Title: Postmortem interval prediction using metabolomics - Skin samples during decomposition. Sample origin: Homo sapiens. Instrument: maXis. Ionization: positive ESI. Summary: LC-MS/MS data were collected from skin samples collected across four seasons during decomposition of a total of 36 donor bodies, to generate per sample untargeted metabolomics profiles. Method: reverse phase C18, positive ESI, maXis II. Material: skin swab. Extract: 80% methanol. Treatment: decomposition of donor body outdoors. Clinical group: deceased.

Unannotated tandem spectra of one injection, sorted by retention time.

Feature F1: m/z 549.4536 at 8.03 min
# Product m/z,Relative intensity %
547.3920,35
547.3582,35
377.3457,39
297.2488,25
295.2179,79
279.2337,20
278.2297,30
277.2143,100
237.2192,28
189.1114,60
173.1243,23
171.0998,21
121.0985,22
97.1037,20

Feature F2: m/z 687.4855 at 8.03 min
# Product m/z,Relative intensity %
685.4765,94
685.4423,100
559.2515,28
389.2472,29
375.2879,64
352.2355,33
331.1667,27
302.2165,26
282.2523,27
261.1341,28
233.1629,27
232.9596,26
215.0011,29
139.1172,33

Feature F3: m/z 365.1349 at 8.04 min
# Product m/z,Relative intensity %
365.1361,100
363.2873,7
301.2719,1
261.2825,1
233.2890,1
233.2123,2
227.1846,1
217.1946,2
201.1634,1
173.1380,1
139.1427,1
105.0722,1
95.0876,2
81.0659,1

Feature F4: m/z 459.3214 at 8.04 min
# Product m/z,Relative intensity %
459.3212,100
457.3224,6
457.2633,3
457.2348,3
429.1607,2
420.3328,2
415.3495,2
413.3429,2
303.2158,6
289.2054,2
275.1930,3
203.1367,2
137.0963,2
127.1111,2

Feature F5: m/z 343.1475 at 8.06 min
# Product m/z,Relative intensity %
341.3044,30
324.2825,7
323.2885,18
321.2344,7
266.2504,9
266.2326,9
265.2514,24
248.2375,11
247.2402,13
164.0787,15
163.0755,100
111.1131,7
105.0374,12
95.0847,7

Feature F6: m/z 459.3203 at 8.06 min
# Product m/z,Relative intensity %
459.3222,100
457.4252,2
457.3568,6
457.3090,6
425.3592,2
415.3608,3
303.1602,2
239.1900,2
225.1739,2
211.1519,2
205.1209,2
137.1328,2
111.0982,2
95.0850,3

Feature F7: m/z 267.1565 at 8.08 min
# Product m/z,Relative intensity %
267.1526,100
181.1224,26
111.1169,18
109.1022,22
97.0981,17

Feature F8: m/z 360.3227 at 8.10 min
# Product m/z,Relative intensity %
360.3186,100
358.3108,5
316.1689,8
284.9992,9
277.1552,8
164.0595,2
163.0757,33
122.1012,11
119.0892,19
105.0711,11

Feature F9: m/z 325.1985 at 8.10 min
# Product m/z,Relative intensity %
325.1992,100
308.1626,12
289.2489,9
286.2789,14
285.2423,16
285.2109,8
284.2683,8
283.2332,11
265.2517,12
225.2231,12
199.1717,12
153.1604,10
135.1144,12
129.0603,10

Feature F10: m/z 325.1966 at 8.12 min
# Product m/z,Relative intensity %
325.2002,100
309.1196,5
308.1827,8
285.2130,10
283.2668,15
269.1375,7
267.2776,7
254.1904,6
247.2472,9
243.2004,9
241.2529,9
227.1758,10
163.1511,8
115.0752,9

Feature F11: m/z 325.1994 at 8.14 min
# Product m/z,Relative intensity %
325.1963,100
303.3156,8
285.2841,20
283.2604,8
269.1328,11
268.2541,8
267.2850,10
267.2462,18
201.1821,10
198.1467,18
191.1735,13
147.1147,14
97.1065,18
97.0723,12

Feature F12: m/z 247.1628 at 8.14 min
# Product m/z,Relative intensity %
124.0868,100

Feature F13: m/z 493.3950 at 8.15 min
# Product m/z,Relative intensity %
491.3908,73
491.3583,100
476.3878,76
475.2853,57
441.3885,67
353.2447,76
318.2685,68
275.1981,68
261.1377,63
241.1996,89
240.1733,56
205.1792,66
126.0773,65
83.8679,55

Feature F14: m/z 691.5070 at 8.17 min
# Product m/z,Relative intensity %
691.5047,100
689.5043,42
689.3790,9
688.5150,7
688.4832,7
563.3753,5
505.3572,7
414.2963,5
408.3133,7
365.1385,5
229.1472,5
208.1447,5
117.0980,5
116.0767,5

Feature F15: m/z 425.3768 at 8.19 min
# Product m/z,Relative intensity %
423.3643,52
423.3342,37
423.2532,50
409.3081,33
407.3795,45
407.3408,37
271.2425,100
245.2169,58
243.1982,40
217.2016,31
193.1950,28
191.1841,47
180.9911,29
97.0646,37

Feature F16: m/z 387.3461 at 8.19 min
# Product m/z,Relative intensity %
387.3465,100
385.3063,24
370.3241,13
369.3564,20
369.0819,12
367.3225,14
291.3029,20
274.2164,12
246.1784,14
232.1698,16
213.1838,18
122.0958,61
105.0683,73
97.0995,25

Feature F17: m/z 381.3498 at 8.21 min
# Product m/z,Relative intensity %
365.2821,43
353.3428,40
329.2532,40
242.1969,40
241.1865,59
202.1721,52
198.1406,38
195.2127,36
175.1475,46
173.1216,57
159.1185,100
107.0876,44
95.0854,46
95.0657,38

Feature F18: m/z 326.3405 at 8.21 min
# Product m/z,Relative intensity %
326.3371,100
304.2751,2
285.2673,4
275.2756,2
263.2313,4
261.1894,2
257.2690,5
256.2613,12
236.1906,2
215.1738,3
211.0672,2
169.1089,3
139.1098,3
103.0647,2

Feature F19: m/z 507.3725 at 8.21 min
# Product m/z,Relative intensity %
505.3677,93
504.3538,62
491.3549,51
279.0937,44
228.1607,100
227.1245,44
207.1397,50
207.1092,47
198.1213,52
195.0964,76
168.1392,45
163.0901,44
130.0534,44
125.0947,70

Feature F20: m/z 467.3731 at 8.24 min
# Product m/z,Relative intensity %
467.3710,100
465.2773,25
451.2295,22
450.3978,21
381.3467,23
297.2410,25
265.2606,27
237.2098,20
181.1372,24
167.1456,21
123.1107,25
121.1023,26
109.0952,37
103.0570,21

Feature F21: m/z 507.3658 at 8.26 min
# Product m/z,Relative intensity %
507.3588,100
505.3753,9
491.3151,9
255.1207,11
246.1295,11
229.1432,9
225.1216,9
210.1854,12
197.0800,9
195.1017,20
170.1183,11
165.0918,12
161.0626,11
112.0765,9

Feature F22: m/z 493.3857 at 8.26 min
# Product m/z,Relative intensity %
493.3849,100
491.3492,28
491.3108,18
490.3758,11
475.3235,9
475.1744,10
350.3420,10
313.2840,11
309.2421,10
235.1157,15
209.1283,13
123.1192,11
121.1003,10
95.0490,14

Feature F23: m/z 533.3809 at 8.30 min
# Product m/z,Relative intensity %
533.3789,100
531.3949,6
531.3391,3
530.4265,2
418.3438,1
361.2700,1
340.3240,2
339.2876,3
278.1720,1
259.2071,2
252.1144,3
251.1229,3
195.1033,3
163.1411,2

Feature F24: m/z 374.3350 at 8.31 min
# Product m/z,Relative intensity %
374.3328,100
333.2844,12
316.1320,9
283.2689,7
275.2847,6
175.0345,3
137.1450,8
122.0883,9

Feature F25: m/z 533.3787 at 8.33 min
# Product m/z,Relative intensity %
533.3796,100
531.3994,4
531.3549,5
531.3192,7
433.3520,5
287.2321,4
277.2925,5
271.1137,3
265.2355,3
256.1936,3
251.1107,4
227.1639,4
195.0805,4
101.0219,3

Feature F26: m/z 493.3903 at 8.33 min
# Product m/z,Relative intensity %
493.3957,100
491.3697,36
491.3253,19
490.3765,27
477.3608,11
475.3728,15
321.2805,10
242.2148,20
224.2036,11
224.1763,17
189.0775,11
135.0840,11
119.0891,16
109.1005,11

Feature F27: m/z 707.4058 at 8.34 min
# Product m/z,Relative intensity %
707.3990,97
705.5037,54
705.4557,42
705.3586,33
412.3094,33
367.2787,26
366.1424,19
365.1350,100
262.1915,22
241.1924,21
233.1722,18
175.1310,48
117.0922,62
115.0728,31

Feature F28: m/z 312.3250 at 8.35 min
# Product m/z,Relative intensity %
312.3232,100
310.3146,5
304.1920,6
275.1917,10
242.2490,5
171.1348,5
152.0927,2
151.1281,6
139.1143,9
127.1091,8
100.0686,10

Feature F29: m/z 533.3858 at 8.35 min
# Product m/z,Relative intensity %
533.3796,100
531.4339,6
531.3820,16
531.3386,6
328.2731,5
285.2928,6
252.1029,8
227.1251,5
195.0981,9
189.1090,5
184.0374,5
179.1275,7
137.1324,5
133.0585,6

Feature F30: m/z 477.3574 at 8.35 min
# Product m/z,Relative intensity %
477.3576,100
475.3724,16
475.3162,10
437.3371,14
425.3708,5
415.4534,5
337.0856,7
303.2201,6
292.3307,6
216.7930,7
199.1115,8
145.1064,8
137.0765,7
109.1017,8
